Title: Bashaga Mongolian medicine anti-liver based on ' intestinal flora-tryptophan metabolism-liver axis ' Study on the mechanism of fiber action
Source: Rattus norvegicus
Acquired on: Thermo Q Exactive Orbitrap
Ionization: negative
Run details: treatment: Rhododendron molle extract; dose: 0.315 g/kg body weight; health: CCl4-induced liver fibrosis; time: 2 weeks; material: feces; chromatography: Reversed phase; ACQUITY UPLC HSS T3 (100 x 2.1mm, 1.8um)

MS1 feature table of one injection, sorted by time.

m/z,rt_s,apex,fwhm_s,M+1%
248.9728,749,3.8e4,26,-
220.9478,752,3.2e5,49,-
366.9395,752,3.1e5,17,-
558.9237,752,1.4e5,24,-
368.9368,752,8.7e4,19,-
303.8835,752,6.1e4,17,-
109.0029,752,5.7e4,26,-
249.9195,752,5.3e4,24,-
169.9985,752,5.0e4,24,-
704.5218,752,5.0e4,6,-
362.7140,752,4.4e4,17,-
170.0179,752,3.4e4,19,-
718.5000,754,1.6e5,15,-
390.9035,754,1.2e5,28,-
200.9538,754,5.5e4,17,-
620.8344,754,4.9e4,13,-
106.0032,756,2.3e5,41,-
196.0255,756,1.9e5,43,-
141.0194,756,1.0e5,45,-
505.2626,756,9.5e4,15,-
144.0191,756,8.9e4,58,-
197.0096,756,7.8e4,17,-
679.3507,756,7.5e4,26,-
560.8581,756,5.7e4,15,-
190.9371,756,4.6e4,32,-
148.0140,756,4.0e4,19,-
402.8950,756,3.6e4,13,-
218.9054,758,1.6e5,32,-
121.9982,758,1.4e5,41,-
525.3247,758,1.3e5,15,38
382.2206,758,1.2e5,9,-
121.0030,758,9.1e4,43,-
109.9982,758,7.1e4,30,-
164.0090,758,6.0e4,19,-
533.0523,758,5.0e4,9,-
149.9869,758,4.5e4,26,-
136.9688,758,4.4e4,11,-
625.4784,758,4.4e4,11,-
572.4884,758,4.1e4,11,-
180.8894,758,4.1e4,19,-
154.0399,758,3.5e4,17,-
395.1891,760,2.7e5,9,20
589.4790,760,2.5e5,11,23
397.3318,760,2.1e5,13,-
479.1542,760,1.6e5,9,-
397.1682,760,1.2e5,9,-
118.9254,760,9.5e4,22,-
107.0236,760,9.4e4,22,-
150.9903,760,8.5e4,34,-
601.5155,760,7.4e4,17,-
124.9537,760,6.0e4,21,-
172.0141,760,4.6e4,17,-
272.9053,760,4.3e4,6,-
423.3476,762,5.1e5,11,30
353.1999,762,2.3e5,15,-
241.8985,762,2.2e5,34,-
187.0251,762,1.0e5,52,-
198.9034,762,1.0e5,45,-
118.0033,762,6.9e4,39,-
176.0455,762,6.5e4,17,-
449.3633,762,6.1e4,9,-
236.9787,762,6.1e4,17,-
187.9408,762,5.2e4,9,-
305.9260,762,5.2e4,24,-
114.0083,762,4.5e4,22,-
243.8886,764,1.6e5,39,-
523.2727,764,1.0e5,9,-
203.0202,764,7.9e4,47,-
508.3251,764,6.7e4,9,-
186.0298,764,4.5e4,11,-
658.8343,764,4.1e4,13,-
243.8822,764,4.0e4,41,-
188.9030,767,1.3e5,43,-
219.9461,767,6.7e4,9,-
106.0396,767,6.6e4,24,-
244.9029,767,6.0e4,45,-
243.9945,767,5.0e4,11,-
173.9251,767,3.6e4,26,-
226.9085,769,2.9e5,19,-
246.8949,769,2.6e5,45,-
249.8914,769,2.5e5,52,-
580.9883,769,1.8e5,11,-
193.0860,769,1.4e5,24,-
582.9851,769,1.4e5,11,-
346.9298,769,1.4e5,9,-
184.9138,769,1.4e5,9,-
228.9040,769,1.1e5,19,-
146.0347,769,7.5e4,52,-
517.2257,769,6.8e4,11,-
165.9155,769,6.2e4,9,-
578.9908,769,6.1e4,9,-
152.9202,769,6.0e4,9,-
204.9312,771,5.7e4,21,-
327.2900,775,2.2e5,9,-
